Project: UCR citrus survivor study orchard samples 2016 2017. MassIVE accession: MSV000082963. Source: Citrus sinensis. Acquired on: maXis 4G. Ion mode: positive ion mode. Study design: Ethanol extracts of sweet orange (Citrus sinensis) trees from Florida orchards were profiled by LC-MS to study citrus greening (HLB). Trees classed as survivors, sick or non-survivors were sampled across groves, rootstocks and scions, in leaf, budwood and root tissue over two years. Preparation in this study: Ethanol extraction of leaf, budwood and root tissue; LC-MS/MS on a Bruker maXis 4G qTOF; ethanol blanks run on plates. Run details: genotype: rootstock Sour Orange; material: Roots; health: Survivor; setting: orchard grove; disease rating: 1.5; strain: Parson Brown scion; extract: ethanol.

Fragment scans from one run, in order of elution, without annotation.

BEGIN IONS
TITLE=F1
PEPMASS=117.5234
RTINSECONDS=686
75.0609 97
75.9447 86
76.9313 100
93.9576 46
END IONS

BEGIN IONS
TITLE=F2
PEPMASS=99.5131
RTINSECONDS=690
88.0040 13
89.0020 34
92.9475 50
94.9408 44
97.0021 100
98.0090 24
END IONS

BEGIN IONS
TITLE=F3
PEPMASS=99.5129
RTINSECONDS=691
88.0047 73
97.0092 100
98.0054 34
END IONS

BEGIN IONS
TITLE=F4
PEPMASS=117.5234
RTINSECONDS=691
94.9443 69
107.0133 81
107.9157 100
114.9554 96
END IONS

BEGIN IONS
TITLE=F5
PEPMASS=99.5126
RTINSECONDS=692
97.0105 82
98.0101 100
END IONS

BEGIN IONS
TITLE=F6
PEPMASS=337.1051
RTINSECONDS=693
85.0698 20
95.0864 10
125.1023 11
149.1381 14
151.0719 14
153.1281 9
168.8692 11
255.9677 5
265.8917 11
270.8733 9
270.9383 14
274.8234 10
275.1256 10
287.0823 17
292.8337 13
302.0456 16
302.7824 12
313.8723 8
319.1111 8
321.2401 14
328.8536 13
331.8651 10
335.2924 12
337.1078 100
END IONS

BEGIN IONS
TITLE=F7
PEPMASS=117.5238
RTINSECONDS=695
93.9613 100
104.9416 72
112.9657 79
END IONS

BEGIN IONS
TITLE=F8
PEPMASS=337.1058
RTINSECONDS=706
85.1006 7
162.1337 6
162.9088 10
196.0869 6
196.9336 13
200.8593 10
241.8552 12
242.8336 10
252.8835 7
255.1848 6
255.8983 7
257.9141 4
270.8464 5
275.1319 8
300.8739 9
308.8531 10
313.8703 10
325.1974 4
328.2390 6
329.8941 6
337.1031 100
END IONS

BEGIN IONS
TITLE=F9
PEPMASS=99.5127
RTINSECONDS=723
74.9385 17
88.0057 72
97.0093 100
98.0083 27
END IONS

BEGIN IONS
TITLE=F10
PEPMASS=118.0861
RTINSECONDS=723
94.9429 12
97.0123 9
113.0227 11
118.0885 100
END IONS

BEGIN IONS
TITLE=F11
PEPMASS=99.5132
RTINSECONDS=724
74.9381 13
88.0052 51
97.0098 100
98.0093 14
END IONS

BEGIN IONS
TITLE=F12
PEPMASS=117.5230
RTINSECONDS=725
94.9454 63
98.9500 93
107.0159 100
112.9557 90
END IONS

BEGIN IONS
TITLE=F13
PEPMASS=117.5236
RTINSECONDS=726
92.0861 61
103.9491 100
END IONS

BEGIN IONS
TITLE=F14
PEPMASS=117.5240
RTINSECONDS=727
104.9375 100
END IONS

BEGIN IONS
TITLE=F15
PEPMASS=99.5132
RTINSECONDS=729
78.9995 15
88.0068 83
89.0042 22
97.0087 100
END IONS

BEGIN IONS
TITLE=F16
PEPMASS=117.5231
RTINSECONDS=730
74.9359 77
94.9449 100
END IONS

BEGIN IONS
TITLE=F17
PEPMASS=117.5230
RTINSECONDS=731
74.9325 56
76.9304 100
110.9559 59
END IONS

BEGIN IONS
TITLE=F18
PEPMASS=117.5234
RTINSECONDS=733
76.9321 100
93.9477 66
END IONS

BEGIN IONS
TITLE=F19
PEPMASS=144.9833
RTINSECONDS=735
116.9746 8
120.0811 9
121.9666 100
123.9706 7
131.9593 5
144.9808 72
END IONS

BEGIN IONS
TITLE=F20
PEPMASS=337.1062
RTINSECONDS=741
80.9483 11
158.9635 10
160.1223 9
179.1452 7
184.8866 7
190.8886 5
221.9459 9
236.1076 6
249.9034 5
274.9962 6
290.8665 6
306.9059 7
308.1574 10
315.8929 7
329.8917 9
335.2120 8
337.1080 100
END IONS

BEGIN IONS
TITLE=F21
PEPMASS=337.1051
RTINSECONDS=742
80.9486 7
97.1028 9
105.0806 4
125.9512 7
133.0655 8
207.0162 8
221.0724 9
244.8878 9
249.9207 8
262.8403 15
272.8094 8
288.8579 25
288.9999 11
293.8664 5
295.0844 7
296.3579 14
303.2840 9
311.8560 11
321.3085 8
326.9102 9
331.8801 5
335.2281 6
337.1035 100
END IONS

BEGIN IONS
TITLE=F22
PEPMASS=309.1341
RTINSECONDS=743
80.9509 20
185.8869 6
200.1036 8
202.8959 8
207.0928 7
210.8781 9
225.9176 9
228.8441 11
243.9203 10
251.9083 12
253.0951 11
258.8690 12
307.1862 10
309.1332 100
END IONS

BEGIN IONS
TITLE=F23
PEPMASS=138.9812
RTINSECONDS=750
110.1017 36
113.0729 24
116.9422 17
116.9688 67
117.9754 24
122.0738 20
126.9704 54
138.9800 100
END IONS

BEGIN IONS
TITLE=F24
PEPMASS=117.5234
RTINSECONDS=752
76.9353 97
100.0409 100
112.9529 57
END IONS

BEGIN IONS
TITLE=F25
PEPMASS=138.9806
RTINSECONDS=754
82.0656 18
96.0553 28
97.0723 17
98.0604 25
98.9630 26
111.0766 31
115.9663 25
116.9753 100
121.0784 22
END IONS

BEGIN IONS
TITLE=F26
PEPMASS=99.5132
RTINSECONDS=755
87.0015 12
88.0046 81
92.9467 13
97.0108 100
97.0334 32
98.0075 19
END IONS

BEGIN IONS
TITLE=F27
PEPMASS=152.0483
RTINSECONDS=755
110.0506 47
110.0704 53
113.0849 65
123.0923 58
124.0819 56
125.0813 51
134.0717 42
138.0395 86
152.0455 100
END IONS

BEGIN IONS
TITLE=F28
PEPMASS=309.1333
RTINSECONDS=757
80.9485 12
126.0721 11
140.1430 10
142.9007 11
149.0535 10
162.9124 8
218.9973 10
223.1214 10
257.0653 10
258.0693 5
261.9328 7
267.9328 10
270.0771 9
285.1099 14
297.0522 8
309.1334 100
END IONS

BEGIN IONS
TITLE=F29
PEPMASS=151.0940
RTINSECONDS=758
82.9453 63
83.0579 73
92.0488 50
107.0597 83
122.0705 57
123.0945 70
124.0869 83
132.0538 90
135.0703 70
137.0222 100
END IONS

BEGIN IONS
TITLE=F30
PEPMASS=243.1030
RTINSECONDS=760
131.0497 93
142.0757 37
143.0796 32
155.0737 21
161.0649 34
163.0424 22
167.0523 40
168.0567 37
173.0639 49
175.0398 72
189.0589 100
200.0531 34
201.0557 62
203.0719 31
204.1007 41
210.8811 26
213.0830 32
214.0930 34
215.0762 32
217.1047 29
220.0222 54
226.1347 37
228.0811 35
241.0970 71
END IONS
